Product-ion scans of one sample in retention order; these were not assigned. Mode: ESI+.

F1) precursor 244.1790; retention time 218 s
mz,intensity
159.0688,100
184.0781,50
172.0772,40
175.0626,28
242.1530,27
160.0746,25
173.0830,21
174.0598,17
186.0674,17
189.0827,12
147.0681,11
120.0864,10
130.0673,10
185.0798,9
131.0689,9
177.0455,8
198.0813,8
200.0977,8
238.1313,8
144.0349,7
184.1718,7
226.0911,7

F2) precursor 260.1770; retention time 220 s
mz,intensity
175.0648,100
159.0702,49
147.0689,24
176.0698,23
172.0803,14
186.0902,14
146.0626,14
158.0629,13
188.0729,13
184.0784,12
189.0761,11
258.1540,10
130.0651,9
162.0583,9
160.0766,8
198.0950,6
144.0426,5
183.0744,5
212.1110,5
185.0812,3
174.0611,3
177.0794,3

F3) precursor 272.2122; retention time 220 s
mz,intensity
184.0755,100
270.1890,99
159.0699,97
185.0846,62
172.0808,43
160.0786,38
186.0903,30
175.0627,24
168.0765,12
173.0818,12
189.0827,11
188.1015,10
202.9660,9
162.0522,9
206.9078,8
146.0614,7
147.0414,7
198.0925,7
173.9551,7
228.1389,7
165.1256,7
187.0984,7

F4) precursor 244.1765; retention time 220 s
mz,intensity
159.0720,100
172.0773,37
186.0923,22
175.0646,21
242.1566,21
160.0739,18
146.0562,17
173.0841,16
185.0822,13
162.0660,10
184.0772,9
121.0452,7
115.0555,7
118.0694,6
148.0711,6
158.0665,5
214.1208,5
174.0644,5
176.0800,5
197.0798,5
235.1115,5

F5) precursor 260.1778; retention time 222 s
mz,intensity
175.0650,100
159.0704,72
186.0920,35
172.0761,26
147.0676,17
188.0732,16
162.0578,16
258.1522,15
176.0713,15
146.0627,13
158.0641,10
187.0985,9
148.0712,7
198.0886,7
242.1567,7
130.0674,6
160.0766,6
202.0875,6
174.0593,6
189.0811,5
184.0747,5
214.1209,5

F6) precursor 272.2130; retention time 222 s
mz,intensity
184.0780,100
270.1896,100
159.0689,70
172.0765,55
185.0847,33
186.0886,27
173.0788,17
160.0753,16
145.0577,10
168.0821,10
175.0639,9
213.0869,8
199.0959,8
182.1019,7
174.0838,6
200.0793,5
146.0615,5
176.0632,5
143.0804,4
214.1320,4
188.0765,4
148.0789,4

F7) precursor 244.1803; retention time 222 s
mz,intensity
159.0688,100
242.1501,30
172.0785,29
184.0795,25
173.0878,23
186.0905,20
168.0868,14
175.0593,14
160.0673,13
200.0744,12
183.0837,9
167.0725,8
120.0446,8
185.0832,8
93.0587,7
174.0518,7
226.1009,7
158.0609,7
145.0542,7
187.0934,7
188.0575,7
144.0809,6

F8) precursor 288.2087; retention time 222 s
mz,intensity
286.1799,100
198.0910,90
159.0696,67
172.0764,54
175.0643,53
270.1870,39
185.0800,38
186.0606,36
184.0784,35
183.0709,24
272.1736,18
146.0650,17
173.0877,16
188.0780,15
162.0526,14
160.0770,14
271.1846,12
115.0555,10
167.0807,9
130.0639,9
147.0724,9
164.0545,9

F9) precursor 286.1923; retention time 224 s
mz,intensity
184.0772,100
270.1882,99
175.0648,83
159.0713,75
172.0783,59
198.0921,58
130.0653,53
186.0676,50
146.0631,38
174.0623,35
183.0708,32
185.0848,30
212.1116,30
170.0602,28
158.0641,22
162.0551,19
202.0853,19
241.1413,19
268.1671,19
160.0790,17
163.0685,17
117.0608,15

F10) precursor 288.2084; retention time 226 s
mz,intensity
159.0715,100
286.1796,76
270.1892,57
175.0649,42
198.0924,36
186.0909,30
146.0622,30
172.0779,24
184.0798,20
162.0544,16
185.0816,16
174.0562,16
212.1073,15
158.0621,14
176.0726,14
188.0808,11
203.0844,11
226.1202,10
170.0563,10
187.0574,9
199.0940,9
189.0803,8

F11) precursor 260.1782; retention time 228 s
mz,intensity
175.0651,100
159.0699,87
186.0931,29
172.0777,28
146.0622,21
158.0603,20
176.0690,18
147.0697,15
162.0562,15
188.0734,15
160.0719,7
242.1554,7
214.1233,7
173.0838,7
130.0675,6
258.1574,6
163.0585,5
189.0813,5
144.0458,5
198.0877,4
199.0950,4
201.1099,3

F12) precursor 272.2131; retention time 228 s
mz,intensity
270.1863,100
159.0713,65
184.0802,59
172.0769,52
185.0858,36
186.0917,24
175.0663,17
173.0844,11
160.0772,10
145.0539,6
146.0598,5
198.0912,5
212.1014,5
147.0699,5
130.0637,4
168.0889,4
158.0564,3
169.0884,3
170.8084,3
187.0894,3
200.1018,3
214.1248,3

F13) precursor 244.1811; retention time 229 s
mz,intensity
159.0689,100
172.0783,42
146.0612,26
175.0647,23
242.1555,20
160.0748,15
186.0585,10
198.0942,9
184.0840,9
162.0520,6
143.0746,6
173.0873,6
98.9532,5
185.0940,5
214.9888,5
130.0782,5
161.0556,5
181.0880,4
193.0027,4

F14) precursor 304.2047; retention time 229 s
mz,intensity
286.1825,100
159.0679,19
287.1899,19
160.0783,12
188.0759,11
162.0698,10
175.0648,8
238.1250,8
158.0606,7
199.0620,7
240.1318,6
100.9540,6
211.1001,6
265.1580,6
118.0693,6
270.2051,6
242.1212,6
186.0815,5

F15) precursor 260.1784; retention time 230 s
mz,intensity
175.0655,100
159.0704,71
172.0781,34
186.0921,25
162.0583,22
147.0694,19
158.0624,16
188.0738,15
146.0626,15
176.0694,8
258.1553,8
160.0746,8
198.0932,7
173.0839,5
214.1261,5
189.0778,5
242.1537,5
163.0591,5
144.0441,4
184.0774,4
187.0898,4
130.0674,4

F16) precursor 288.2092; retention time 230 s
mz,intensity
270.1859,100
159.0696,46
286.1825,20
271.1903,19
172.0776,18
160.0773,11
198.0954,11
184.0775,11
175.0666,9
185.0801,7
183.0703,6
272.1960,6
162.0574,5
176.0703,5
158.0672,5
188.0692,5
186.0762,4
199.0947,4
252.1816,3
202.0895,3
145.0538,3
161.0781,3

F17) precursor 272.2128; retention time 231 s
mz,intensity
270.1881,100
159.0713,90
184.0790,85
172.0768,49
185.0869,28
186.0905,18
173.0818,16
160.0772,13
175.0662,12
168.0840,9
158.0609,8
146.0551,7
130.0686,5
198.0905,4
200.1069,4
187.0898,4
212.1038,4
147.1188,4
188.0675,4
161.0802,3
174.0929,3
199.0983,3

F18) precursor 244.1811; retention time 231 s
mz,intensity
159.0702,100
172.0781,88
184.0798,34
242.1555,30
160.0724,17
185.0812,11
146.0615,10
186.0661,10
147.0646,8
173.0784,8
175.0684,7
190.0833,7
168.0709,6
174.0813,6
130.0712,6
170.0598,6
198.0876,6
140.1149,6
202.0884,6
118.0695,5
154.0718,5
212.0740,5

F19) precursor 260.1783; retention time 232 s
mz,intensity
175.0655,100
159.0697,48
186.0932,24
172.0774,21
184.0788,16
198.0946,16
162.0580,16
188.0745,16
146.0621,14
258.1553,13
147.0700,12
158.0630,12
176.0689,10
160.0724,7
130.0675,7
200.1108,5
183.0712,5
242.1555,4
189.0761,4
187.0955,4
199.1001,4
174.0591,4

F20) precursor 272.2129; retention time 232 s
mz,intensity
270.1878,100
159.0715,77
184.0783,62
172.0789,42
185.0852,25
160.0748,14
175.0605,12
186.0912,12
158.0650,7
199.0988,7
198.0947,6
173.0877,6
168.0833,5
162.0553,4
109.0649,3
188.0809,3
178.0527,3
104.0583,3
130.0642,3
200.8203,3
242.1943,3
189.0865,2

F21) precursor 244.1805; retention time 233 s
mz,intensity
159.0705,100
160.0774,45
175.0633,44
242.1572,27
172.0806,21
184.0762,21
185.0857,21
186.0817,16
173.0759,15
188.0710,11
170.0602,8
101.9495,7
189.0775,7
119.0692,6
168.0795,6
146.0634,6
171.0675,6
103.0530,6
174.0901,6
175.2141,6
145.0545,5
158.0646,5

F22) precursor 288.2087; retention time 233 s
mz,intensity
286.1822,100
159.0719,81
184.0783,43
198.0913,40
175.0664,40
172.0793,35
162.0594,33
188.0734,26
226.1206,23
160.0706,21
186.0700,21
158.0607,20
176.0690,18
270.1892,16
185.0807,11
202.0918,10
189.0833,10
146.0588,9
210.0928,7
169.8027,7
187.0768,7
182.1023,6

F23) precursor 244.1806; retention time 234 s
mz,intensity
159.0705,100
184.0777,83
172.0785,50
185.0833,48
242.1572,43
160.0733,16
173.0832,11
130.0714,11
168.0822,10
158.0612,10
175.0647,6
186.0701,6
146.0666,3
183.0754,3
134.0707,3
88.9790,3
174.0802,3
131.0729,2
68.0141,2
198.0927,2
109.0316,2
162.0526,2

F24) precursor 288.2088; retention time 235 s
mz,intensity
286.1823,100
159.0701,68
184.0776,52
175.0676,48
198.0951,34
186.0874,22
188.0721,21
162.0616,21
172.0746,18
147.0704,17
160.0729,16
158.0650,16
202.0851,14
270.1887,13
199.1013,11
212.1122,11
173.0842,10
176.0731,10
200.1050,9
271.1891,7
177.0798,7
132.0488,6

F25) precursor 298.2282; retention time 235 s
mz,intensity
159.0767,100
172.0811,95
296.2077,55
160.0789,48
269.1385,34
185.0903,33
172.1445,32
198.0947,28
196.0704,27
184.0685,26
212.9105,26
186.0889,25
250.0105,23
161.0804,22
197.0802,22
183.0927,20

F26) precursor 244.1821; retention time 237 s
mz,intensity
159.0706,100
172.0775,35
160.0742,10
173.0839,10
184.0786,5
186.0621,5
158.0629,3
130.0684,3
145.0539,2

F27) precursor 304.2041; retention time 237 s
mz,intensity
286.1842,100
287.1834,37
146.0615,23
159.0698,18
175.0614,17
198.0865,13
201.0727,12
184.0748,11
176.0779,9
270.1637,8
156.0798,7
162.0577,7
174.0610,7
158.0609,7
172.0856,7
302.1925,7
129.0627,6
170.0515,6
171.0753,6
196.0790,5
216.1113,5
255.1660,5

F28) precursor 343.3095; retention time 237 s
mz,intensity
240.2335,100
241.2326,23
183.1749,11
159.0641,9
186.1581,8
326.0970,7
324.2236,7
244.1690,6
327.0761,6
257.1349,6
301.2446,6
341.2198,6

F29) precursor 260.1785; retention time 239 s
mz,intensity
175.0656,100
159.0705,52
147.0701,19
188.0730,18
186.0917,17
146.0629,17
162.0576,16
176.0698,16
172.0784,11
158.0648,5
189.0816,5
160.0744,4
187.0952,4
200.1088,4
144.0439,3
173.0821,3
174.0610,3

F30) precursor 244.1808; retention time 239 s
mz,intensity
159.0716,100
172.0783,32
186.0607,23
175.0686,20
208.0372,8
173.0821,7
185.0900,7
184.0855,6
199.0354,6
147.0652,6
93.0587,6
146.0615,6
154.0797,6
144.0886,6
104.9181,5
160.0658,4

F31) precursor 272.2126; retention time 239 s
mz,intensity
270.1894,100
159.0694,84
184.0787,71
172.0780,67
185.0852,42
186.0877,27
160.0783,16
173.0793,15
168.0843,11
175.0632,11
183.0697,9
188.0691,9
198.0907,9
161.0667,5
162.0586,5
158.0609,4
187.0951,4
247.0760,4
106.0374,3
177.0456,3
200.0878,3
217.1065,3

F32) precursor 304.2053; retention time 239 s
mz,intensity
286.1841,100
159.0727,31
287.1866,31
176.0747,11
175.0623,10
198.0949,9
158.0609,9
146.0652,5
188.0705,5
183.0653,5
172.0785,4
212.1062,4
160.0759,4
162.0577,4
226.1266,4
184.0796,3
200.0861,3
174.0615,3
173.0863,3
230.1732,3
186.0710,3
302.0639,2

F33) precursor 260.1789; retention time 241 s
mz,intensity
159.0712,100
175.0657,52
186.0943,31
172.0780,27
162.0573,18
158.0627,14
160.0740,12
147.0702,10
188.0738,10
176.0700,9
146.0627,8
187.0956,5
173.0837,5
130.0672,4
200.1084,4
189.0798,3
214.1219,3
144.0475,3
242.1559,2
174.0595,2

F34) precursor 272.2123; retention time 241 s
mz,intensity
270.1889,100
159.0704,66
184.0780,50
172.0794,37
185.0829,31
186.0915,15
173.0833,13
160.0741,13
198.0947,10
187.0977,7
199.1015,6
200.1073,6
168.0879,6
175.0665,6
170.0627,5
158.0612,4
130.0681,4
189.0832,4
183.0696,3
146.0541,3
228.1185,3
229.1690,3

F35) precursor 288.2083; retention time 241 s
mz,intensity
286.1843,100
159.0711,77
175.0656,59
172.0786,32
198.0880,29
184.0783,27
162.0553,22
188.0735,21
158.0597,16
176.0689,16
173.0826,16
186.0690,16
133.0468,15
187.0914,13
185.0868,13
174.0629,12
201.0822,10
240.1481,10
171.0740,9
199.0974,9
147.0736,9
156.0802,9

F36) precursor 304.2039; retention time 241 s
mz,intensity
286.1837,100
175.0652,55
287.1864,29
188.0777,26
174.0584,21
147.0713,16
146.0655,15
202.0867,13
176.0751,13
132.0489,11
226.1205,10
186.0645,10
189.0790,9
145.0545,8
183.0755,8
196.0705,8
104.0518,7
217.0881,7
134.0633,7
154.0721,7
199.0537,7
184.0772,6

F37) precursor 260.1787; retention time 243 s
mz,intensity
175.0665,100
159.0710,75
186.0931,24
162.0572,19
172.0783,19
188.0743,19
147.0705,16
176.0704,14
158.0626,12
146.0626,12
160.0737,7
173.0835,7
130.0659,5
189.0802,4
187.0957,4
242.1579,3
214.1251,3
200.1057,2
163.0598,2
174.0580,2
202.0876,2
144.0473,2

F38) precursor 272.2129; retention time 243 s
mz,intensity
159.0701,100
270.1878,82
184.0772,74
172.0785,58
185.0853,34
186.0927,16
173.0834,15
160.0732,12
168.0811,10
198.0961,8
175.0676,7
158.0590,6
200.1140,5
147.0714,4
199.0928,3
214.1234,3
188.0744,3
176.0720,3
202.0957,3
130.0714,3
162.0600,3
169.0870,2

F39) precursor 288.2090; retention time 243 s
mz,intensity
286.1814,100
159.0714,93
175.0656,67
186.0626,34
188.0706,22
184.0809,21
198.0930,19
172.0760,19
174.0589,16
162.0570,14
147.0661,14
185.0823,12
158.0645,11
176.0710,11
189.0770,10
160.0756,9
200.0753,9
173.0821,9
202.0866,9
146.0617,8
199.0988,6
212.1168,6

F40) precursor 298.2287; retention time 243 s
mz,intensity
172.0766,100
159.0715,54
160.0794,39
173.0824,38
210.1022,23
145.0544,19
175.0670,17
146.0697,15
147.0804,14
188.0678,13
199.0897,11
132.0415,11
158.0671,11
228.1281,9
198.0927,8
211.1472,8
120.0518,8
189.0831,8
131.0765,7
296.2068,7
186.0628,7

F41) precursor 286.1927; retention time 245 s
mz,intensity
159.0698,100
175.0666,92
198.0936,58
184.0762,45
186.0621,43
172.0768,39
162.0575,31
188.0727,25
185.0856,21
158.0623,20
147.0727,18
173.0818,13
146.0625,13
160.0694,12
199.0914,11
183.0704,10
202.0890,10
189.0755,10
171.0672,10
284.1980,9
176.0804,9
268.1702,9

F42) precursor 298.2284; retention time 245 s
mz,intensity
172.0768,100
159.0686,67
184.0732,25
173.0865,20
296.2049,14
177.1560,13
131.0618,12
187.0551,12
228.1374,12
200.1160,11
146.0847,11
199.1075,11
122.0572,10
196.0792,10
197.0711,9
272.1792,9
206.0380,9
241.1806,9
244.1792,8
176.0681,7

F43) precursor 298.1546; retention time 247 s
mz,intensity
159.0691,100
172.0739,73
296.2064,40
184.0791,37
198.0955,23
210.0950,23
185.0902,21
173.0805,20
160.0606,18
158.0638,16
186.0801,14
252.3033,13
222.8828,13
176.0718,12
146.0463,11
196.0882,11
149.0269,11
242.1517,10
188.0764,9
183.0753,8
283.1930,8

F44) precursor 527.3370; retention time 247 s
mz,intensity
270.1884,100
211.1326,40
272.2006,38
260.1579,24
429.9607,16
239.1262,11
258.1992,10
71.0109,10
357.1868,10
285.1916,10
358.2091,10
268.1667,9
381.2629,9
186.0801,9
288.1809,9
255.1359,8
250.1716,7
274.1914,7
371.1791,7
382.2758,7
255.2377,6

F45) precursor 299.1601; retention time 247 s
mz,intensity
159.0698,100
172.0781,83
188.0764,17
173.0822,10
92.0654,9
197.0891,9
202.0775,9
296.2105,9
105.0357,8
210.0925,7
198.0925,7
238.1317,7
253.9969,7
184.0828,6
240.2412,6
185.0902,5
297.2039,5
199.0985,5
225.1438,5
200.1251,5
228.1472,5
254.1493,5

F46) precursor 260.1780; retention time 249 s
mz,intensity
175.0655,100
147.0697,17
146.0624,14
188.0730,13
176.0683,11
189.0780,5
186.0582,4

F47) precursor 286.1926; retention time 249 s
mz,intensity
198.0941,100
159.0716,98
175.0651,71
184.0783,65
172.0765,56
186.0647,36
162.0594,31
183.0681,28
188.0720,26
284.2049,22
158.0632,19
160.0754,19
185.0857,17
240.1405,16
156.0771,15
199.0992,15
146.0583,14
176.0733,13
212.1083,13
202.0896,13
174.0597,10
197.0920,10

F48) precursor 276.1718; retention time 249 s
mz,intensity
274.1831,100
175.0642,63
159.0710,27
202.0876,12
273.2066,9
158.0603,7
186.0900,7
188.0755,7
146.0660,6
176.0741,6
162.0629,5
172.0768,5
189.0764,4
147.0703,4
163.0650,3
173.0822,3
200.1000,3
187.1025,3
161.0723,3
230.1219,2
258.1583,2
104.0517,2

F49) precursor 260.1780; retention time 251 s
mz,intensity
175.0668,100
147.0709,20
188.0736,17
146.0631,13
176.0698,11
189.0793,4

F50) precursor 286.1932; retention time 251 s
mz,intensity
159.0702,100
198.0924,100
175.0659,78
184.0772,58
188.0743,50
183.0699,38
284.2014,32
172.0818,31
199.0999,28
162.0585,27
185.0825,24
158.0592,24
226.1278,19
147.0702,18
196.0726,18
212.1071,18
146.0629,17
176.0679,16
202.0902,12
201.0807,12
174.0598,12
160.0764,11

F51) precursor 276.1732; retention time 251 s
mz,intensity
274.1842,100
175.0652,65
176.0660,18
188.0728,16
276.1714,15
146.0616,13
159.0737,12
147.0697,11
202.0885,10
273.2021,10
186.0916,9
172.0721,5
144.0504,5
174.0898,4
203.0934,4
216.1122,4
173.0737,4
199.0984,4
191.0646,3
158.0610,3
161.0722,3
225.1914,3

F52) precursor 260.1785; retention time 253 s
mz,intensity
175.0660,100
188.0735,19
147.0701,18
146.0626,12
176.0686,8
258.1820,4
189.0784,4
186.0569,3
148.0733,2

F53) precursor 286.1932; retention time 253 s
mz,intensity
198.0925,100
159.0711,82
184.0787,76
175.0643,49
172.0797,36
186.0625,35
158.0589,28
183.0688,26
162.0570,24
199.0984,19
188.0716,18
185.0857,18
146.0643,16
212.1098,16
160.0798,14
174.0570,13
226.1252,13
176.0676,13
284.2032,12
240.1409,12
156.0832,9
130.0657,9

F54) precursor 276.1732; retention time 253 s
mz,intensity
274.1852,100
175.0647,78
147.0714,19
188.0721,13
176.0672,11
202.0887,9
159.0685,9
273.2041,7
146.0613,6
162.0566,5
189.0749,5
160.0738,4
230.1181,4
178.0565,4
104.0517,3
173.0823,3
172.0793,3
186.0925,3
148.0778,2
158.0596,2

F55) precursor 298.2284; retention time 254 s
mz,intensity
172.0774,100
159.0712,74
173.0825,28
198.0908,20
160.0708,18
296.2041,12
210.0926,9
186.0956,8
226.1204,8
91.0470,8
162.1013,7
240.1425,6
185.0834,6
197.0712,6
200.0991,6
278.1955,6
203.1118,5
158.0531,5
294.2175,5
211.0935,5
280.2191,5
199.1043,5

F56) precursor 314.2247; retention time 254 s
mz,intensity
159.0696,100
172.0798,72
160.0772,71
183.0667,56
176.0695,46
186.0911,43
174.0580,39
175.0612,35
158.0622,35
188.0753,34
184.0759,31
193.0919,27
297.0669,27
198.0926,25
146.0617,24
258.1632,23
83.0509,22
182.0763,22
199.0986,22
285.0625,22
117.0676,21
298.2215,21

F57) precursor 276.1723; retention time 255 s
mz,intensity
175.0657,100
274.1857,70
188.0737,17
202.0903,15
147.0693,11
176.0706,11
146.0618,9
159.0695,8
273.2085,8
174.0633,5
189.0792,5
173.0742,4
203.0910,4
160.0731,3
133.0544,3
162.0572,3
230.1261,3
172.0762,3
148.0721,2
186.0930,2

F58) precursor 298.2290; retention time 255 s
mz,intensity
172.0763,100
159.0707,98
296.2023,47
184.0834,20
173.0826,17
186.0915,15
183.0620,13
132.1003,12
211.0945,12
160.0662,10
240.1398,10
201.1005,10
174.0730,9
196.0752,9
254.1803,9
185.0875,9
198.0977,9
200.9559,8
282.1862,7
285.1384,7
224.1125,7
130.0644,7

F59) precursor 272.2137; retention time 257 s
mz,intensity
270.1886,100
159.0706,83
184.0791,71
172.0787,62
185.0854,35
186.0919,16
160.0757,10
175.0655,9
173.0860,8
168.0835,7
198.0940,6
158.0629,5
130.0656,3
199.0990,3
174.0832,3
200.1090,2
188.0798,2
187.0964,2
162.0606,2

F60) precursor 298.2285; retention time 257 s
mz,intensity
172.0784,100
159.0719,64
184.0771,26
173.0835,14
296.2155,14
160.0672,12
198.0931,11
183.0711,9
175.0674,9
161.0808,8
212.1027,7
106.0378,7
196.0857,7
216.1037,7
162.0611,6
199.1081,6
267.0936,6
130.0686,6
225.1158,6
224.1097,6
230.1257,5
202.0872,5

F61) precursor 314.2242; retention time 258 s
mz,intensity
159.0700,100
175.0653,98
172.0760,84
188.0766,70
196.0847,69
186.0949,67
174.0484,47
312.1937,46
224.1032,39
185.0821,38
312.2687,38
262.2511,37
165.1673,34
220.0947,34
185.0163,32
229.0634,32
244.1402,32
212.0975,31
200.1111,30
240.1531,30
298.2334,30
245.0673,29

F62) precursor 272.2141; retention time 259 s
mz,intensity
159.0714,100
270.1892,85
184.0786,70
172.0792,52
185.0855,36
186.0923,12
160.0746,10
173.0840,9
168.0827,8
198.0950,8
175.0647,7
188.0726,4
158.0627,3
199.0990,3
187.0961,3
183.0703,2
130.0659,2

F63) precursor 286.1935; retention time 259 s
mz,intensity
159.0703,100
198.0945,69
175.0643,44
172.0792,35
186.0819,23
162.0572,21
284.2024,18
158.0630,18
184.0784,17
146.0623,16
183.0684,15
185.0859,13
212.1088,12
174.0596,10
188.0724,10
147.0665,10
160.0758,9
176.0737,8
173.0847,8
202.0899,8
199.1023,8
132.0438,5

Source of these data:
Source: Pseudomonas aeruginosa
Instrument: microTOF LC
Preparation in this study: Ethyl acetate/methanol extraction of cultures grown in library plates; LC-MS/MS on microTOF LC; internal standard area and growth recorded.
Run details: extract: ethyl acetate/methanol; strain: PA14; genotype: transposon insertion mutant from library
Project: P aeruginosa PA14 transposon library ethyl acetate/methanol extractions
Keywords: proteomics
